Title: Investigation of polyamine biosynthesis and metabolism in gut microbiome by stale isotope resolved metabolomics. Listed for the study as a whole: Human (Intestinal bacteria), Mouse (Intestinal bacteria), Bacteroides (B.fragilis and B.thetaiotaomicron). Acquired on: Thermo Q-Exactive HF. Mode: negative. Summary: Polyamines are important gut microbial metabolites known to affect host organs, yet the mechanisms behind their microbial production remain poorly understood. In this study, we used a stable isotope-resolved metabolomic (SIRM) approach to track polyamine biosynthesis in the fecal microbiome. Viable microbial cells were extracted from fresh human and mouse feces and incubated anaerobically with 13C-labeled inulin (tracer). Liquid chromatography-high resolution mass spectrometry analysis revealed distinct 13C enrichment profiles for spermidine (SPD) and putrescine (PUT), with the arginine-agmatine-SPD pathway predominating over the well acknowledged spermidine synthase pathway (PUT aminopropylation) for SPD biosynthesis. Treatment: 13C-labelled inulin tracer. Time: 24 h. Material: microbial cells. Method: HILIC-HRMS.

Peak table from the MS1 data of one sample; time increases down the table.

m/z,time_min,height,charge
68.994,8.85,1.1e6,-
93.032,8.85,4.8e5,-
91.020,8.85,7.9e5,-
145.059,8.87,6.6e5,-
61.986,8.88,1.8e6,-
128.033,8.88,5.5e5,-
148.050,8.89,6.9e5,-
65.012,8.90,1.8e6,-
61.995,8.90,4.5e5,-
150.057,8.91,7.1e5,-
68.994,8.92,9.7e5,-
61.986,8.93,1.8e6,-
115.074,8.93,1.1e6,-
128.033,8.93,8.5e5,-
62.995,8.93,5.9e5,-
61.986,8.95,1.7e6,-
154.060,8.95,1.2e6,-
101.058,8.97,1.0e6,-
150.057,8.98,9.8e5,-
88.038,8.98,8.8e5,-
148.050,8.98,8.8e5,-
128.033,8.99,9.2e5,-
59.012,9.00,6.4e5,-
65.012,9.01,2.3e6,-
101.058,9.01,1.6e6,-
150.057,9.01,1.2e6,-
165.038,9.05,9.3e5,-
154.060,9.05,8.0e5,-
165.017,9.05,5.2e5,-
146.043,9.05,1.5e7,-
190.015,9.05,6.4e6,-
150.057,9.05,1.7e6,-
148.050,9.05,1.6e6,1
101.058,9.05,1.4e6,-
224.003,9.05,1.3e6,1
68.994,9.05,9.8e5,-
189.113,9.05,5.9e5,1
176.045,9.06,6.1e5,-
150.057,9.09,2.0e6,1
128.033,9.09,1.9e6,-
59.012,9.09,6.2e5,-
145.059,9.12,5.3e6,-
91.020,9.12,2.3e6,-
101.058,9.12,1.6e6,-
68.994,9.12,1.1e6,-
87.043,9.12,5.1e5,-
61.986,9.13,4.5e5,-
60.991,9.14,2.0e7,-
59.012,9.14,5.8e5,-
167.994,9.15,1.1e6,-
145.059,9.19,4.7e6,1
65.012,9.19,2.2e6,-
68.994,9.19,1.1e6,-
128.033,9.19,5.5e6,-
147.047,9.19,2.5e6,-
346.053,9.19,1.2e6,1
165.038,9.19,1.1e6,-
256.128,9.19,8.5e5,1
662.096,9.19,7.9e5,-
151.060,9.19,7.4e5,-
176.045,9.19,6.9e5,-
121.027,9.19,6.2e5,-
68.994,9.21,1.1e6,-
115.074,9.22,1.1e6,-
59.012,9.22,7.4e5,-
87.043,9.22,4.8e5,-
190.061,9.23,6.4e6,-
188.054,9.23,3.9e6,1
165.038,9.23,1.3e6,-
151.060,9.23,1.1e6,-
61.986,9.23,1.1e6,-
192.067,9.23,7.6e5,-
327.122,9.23,6.3e5,-
131.044,9.23,5.4e5,-
132.028,9.23,5.3e5,-
146.037,9.23,5.2e5,-
194.074,9.23,4.5e5,-
150.057,9.25,6.9e6,-
91.020,9.25,2.6e6,-
101.058,9.25,2.0e6,-
149.053,9.25,1.5e6,-
68.994,9.25,1.4e6,-
167.994,9.25,1.2e6,-
102.054,9.25,8.5e5,1
116.069,9.25,6.6e5,-
93.032,9.25,5.7e5,1
128.033,9.27,6.9e6,1
149.053,9.27,1.4e6,-
68.994,9.29,8.5e5,-
147.047,9.31,3.8e6,-
61.986,9.31,2.0e6,-
149.053,9.31,1.3e6,-
151.060,9.31,1.0e6,-
91.020,9.32,1.6e6,-
59.012,9.34,6.1e5,-
128.033,9.34,6.5e6,-
149.053,9.34,1.3e6,-
68.994,9.37,1.0e6,-
116.069,9.37,4.6e5,-
65.012,9.38,2.1e6,-
